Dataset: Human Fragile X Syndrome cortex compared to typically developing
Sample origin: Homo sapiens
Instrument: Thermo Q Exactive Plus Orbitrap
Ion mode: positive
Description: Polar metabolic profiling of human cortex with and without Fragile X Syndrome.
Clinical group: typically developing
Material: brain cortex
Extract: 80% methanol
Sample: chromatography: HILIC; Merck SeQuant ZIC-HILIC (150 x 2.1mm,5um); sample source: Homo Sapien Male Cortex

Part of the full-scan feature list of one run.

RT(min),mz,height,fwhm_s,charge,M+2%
8.98,116.034,1.7e6,17,-,-
9.00,218.150,1.0e6,23,-,-
9.00,276.166,7.5e5,24,1,-
9.00,148.055,7.0e5,11,-,-
9.02,159.076,1.1e7,13,1,-
9.02,176.103,9.6e6,17,1,-
9.02,198.037,1.8e6,23,1,-
9.02,118.061,1.8e6,17,-,-
9.02,248.160,9.2e5,20,1,-
9.02,285.119,6.7e5,31,1,-
9.02,219.097,6.4e5,17,-,-
9.05,156.077,5.3e7,14,1,-
9.05,241.129,2.6e7,20,1,1
9.05,110.072,1.5e7,13,1,-
9.05,223.119,4.2e6,20,1,-
9.05,113.071,1.2e6,17,-,-
9.05,224.103,9.6e5,18,1,-
9.05,83.061,9.3e5,21,-,-
9.05,93.045,7.7e5,17,-,-
9.05,198.085,6.8e5,19,-,-
9.05,74.024,6.6e5,26,-,-
9.05,157.074,6.5e5,16,-,-
9.07,118.086,6.4e6,9,-,-
9.09,111.092,1.4e6,11,1,-
9.12,489.114,1.4e6,21,1,-
9.17,271.104,7.2e5,20,1,-
9.24,232.129,9.5e6,17,1,1
9.24,245.113,3.1e6,22,1,-
9.24,215.103,7.1e5,17,1,-
9.26,276.119,1.2e6,25,-,-
9.29,118.087,6.4e6,20,-,-
9.29,192.032,1.1e6,23,1,-
9.34,146.165,7.8e5,67,-,-
9.36,275.171,9.4e5,15,1,-
9.43,262.151,8.1e5,13,1,-
9.43,191.139,7.0e5,15,-,-
9.48,231.098,1.2e6,22,1,-
9.50,241.031,2.6e6,16,1,9
9.50,262.103,7.4e5,29,1,-
9.53,118.086,6.2e6,15,-,-
9.60,142.026,3.0e6,19,1,-
9.63,247.129,5.0e6,20,1,1
9.77,104.107,6.6e6,6,-,-
9.80,335.073,1.3e6,20,1,-
9.82,233.113,5.0e6,20,1,-
9.82,216.087,7.8e5,20,1,-
9.84,104.107,4.6e7,4,-,-
9.87,223.075,7.1e6,19,1,5
9.89,74.097,4.7e6,65,-,-
9.89,88.022,7.2e5,35,-,-
9.94,709.934,6.8e5,40,-,-
9.99,132.102,9.0e5,105,-,-
10.01,205.155,1.5e6,20,-,-
10.04,104.107,2.9e8,16,1,-
10.04,308.091,2.6e6,46,1,6
10.08,203.052,6.9e6,11,1,1
10.13,104.107,3.1e8,14,1,-
10.13,105.104,1.2e6,21,-,-
10.15,327.079,5.4e6,19,1,3
10.15,343.053,1.1e6,24,1,9
10.18,104.104,2.5e6,19,1,-
10.18,104.112,1.8e6,7,-,-
10.18,104.113,1.0e6,10,-,-
10.20,157.079,2.8e6,6,-,-
10.20,215.154,1.4e6,6,-,-
10.20,185.111,1.4e6,6,-,-
10.23,308.127,8.2e5,17,1,-
10.27,631.170,9.6e5,22,1,-
10.27,364.065,7.5e5,20,-,-
10.27,119.086,6.6e5,51,-,-
10.30,427.095,3.6e6,23,1,8
10.35,350.155,2.9e6,17,1,2
10.37,148.060,5.7e6,23,1,-
10.39,305.098,9.5e6,20,1,2
10.39,366.150,2.8e6,16,1,3
10.42,104.107,7.9e7,9,-,-
10.42,175.144,1.4e6,19,1,-
10.44,277.103,1.0e6,27,-,-
10.54,118.086,6.0e6,25,-,-
10.56,262.092,6.8e5,20,1,-
10.64,203.150,5.8e6,20,1,-
10.66,118.087,6.0e6,13,-,-
10.66,261.037,1.6e6,20,1,-
10.81,613.159,8.4e5,20,1,10
10.95,263.087,6.6e5,20,-,-
11.34,189.160,1.9e6,19,1,-
11.56,116.071,3.1e6,23,1,-
11.56,133.097,2.8e6,20,1,-
11.56,115.087,8.8e5,22,-,-
11.83,189.135,8.8e5,22,-,-
11.90,132.077,8.4e7,4,1,-
11.90,104.107,9.8e6,6,-,-
11.90,147.076,7.7e6,6,-,-
11.90,118.086,7.0e6,102,-,-
11.90,130.050,5.9e6,6,-,-
11.90,104.071,2.8e6,6,-,-
11.90,144.102,2.4e6,25,1,-
11.90,90.055,1.8e6,6,-,-
11.90,137.046,1.5e6,6,-,-
11.90,84.045,1.4e6,6,-,-
